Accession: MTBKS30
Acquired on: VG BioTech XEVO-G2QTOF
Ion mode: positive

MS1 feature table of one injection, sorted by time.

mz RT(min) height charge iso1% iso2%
518.132 2.86 2.4e2 - - -
154.992 2.86 1.3e2 - - -
762.119 2.87 2.6e2 - - -
1418.383 2.87 1.8e2 - - -
202.954 2.87 1.7e2 - - -
727.238 2.87 1.6e2 - - -
518.148 2.87 1.4e2 - - -
659.158 2.87 1.4e2 - - -
341.063 2.87 1.3e2 - - -
248.127 2.88 2.6e2 - - -
660.185 2.88 2.6e2 - - -
402.572 2.88 2.4e2 - - -
735.157 2.88 1.8e2 - - -
516.139 2.88 1.3e2 - - -
356.099 2.88 1.2e2 - - -
169.086 2.88 1.2e2 - - -
487.120 2.89 3.7e2 1 24 -
130.963 2.89 2.7e2 - - -
516.102 2.89 1.5e2 - - -
339.046 2.89 1.1e2 - - -
748.148 2.90 3.0e2 1 33 -
693.185 2.90 2.9e2 - - -
402.579 2.90 1.9e2 - - -
154.986 2.90 1.3e2 - - -
693.202 2.91 2.5e2 - - -
142.083 2.91 1.4e2 - - -
128.947 2.92 1.7e2 - - -
356.106 2.95 1.2e2 - - -
466.104 2.96 3.9e2 - - -
181.050 2.96 3.9e2 - - -
135.041 2.96 1.2e2 - - -
179.033 2.96 2.1e2 - - -
319.078 2.96 1.8e2 - - -
130.159 2.97 2.5e2 - - -
209.045 2.97 2.2e2 - - -
305.063 2.97 2.1e2 - - -
127.073 2.97 2.0e2 - - -
114.089 2.97 1.1e2 - - -
503.261 2.97 1.1e2 - - -
139.036 2.97 1.1e2 - - -
705.178 2.97 1.8e2 - - -
327.104 2.97 1.6e2 - - -
141.090 2.97 1.3e2 - - -
370.093 2.98 1.3e2 - - -
156.964 2.98 1.2e2 - - -
596.173 2.98 1.2e2 - - -
205.101 2.98 1.2e2 - - -
353.084 2.98 4.0e2 - - -
577.155 2.98 1.6e2 - - -
387.149 2.99 3.6e2 - - -
400.159 2.99 1.1e2 - - -
141.958 2.99 2.4e2 - - -
341.137 2.99 1.9e2 - - -
154.989 2.99 1.4e2 - - -
595.172 3.00 2.6e2 - - -
393.059 3.00 2.5e2 - - -
165.088 3.00 1.2e2 - - -
158.002 3.00 1.7e2 - - -
199.985 3.00 1.6e2 - - -
157.048 3.00 1.2e2 - - -
179.043 3.00 1.1e2 - - -
595.147 3.01 1.9e2 - - -
138.058 3.01 1.8e2 - - -
660.185 3.01 1.6e2 - - -
707.191 3.01 1.5e2 - - -
447.108 3.01 1.2e2 - - -
627.147 3.01 3.3e2 - - -
128.950 3.01 3.0e2 - - -
265.160 3.01 2.7e2 - - -
365.137 3.01 2.6e2 - - -
279.137 3.01 2.2e2 - - -
202.952 3.01 1.8e2 - - -
595.179 3.01 1.1e2 - - -
202.950 3.02 1.6e2 - - -
169.977 3.02 3.2e2 - - -
190.956 3.02 1.2e2 - - -
191.084 3.02 1.2e2 - - -
144.079 3.02 1.1e2 - - -
111.020 3.03 3.9e2 - - -
171.992 3.03 2.3e2 - - -
347.134 3.03 1.4e2 - - -
308.088 3.03 1.2e2 - - -
182.980 3.03 1.8e2 - - -
169.082 3.03 1.5e2 - - -
217.541 3.03 1.2e2 - - -
478.152 3.03 1.2e2 - - -
191.073 3.04 1.8e2 - - -
374.073 3.04 1.5e2 - - -
395.049 3.05 3.0e2 - - -
395.066 3.05 2.6e2 - - -
747.138 3.05 1.4e2 - - -
728.673 3.06 3.8e2 - - -
728.163 3.06 3.8e2 1 34 -
1115.210 3.06 3.1e2 - - -
135.045 3.06 2.5e2 - - -
394.049 3.06 1.9e2 - - -
335.076 3.06 1.6e2 - - -
737.669 3.06 1.4e2 - - -
728.187 3.08 2.8e2 - - -
731.165 3.08 2.4e2 - - -
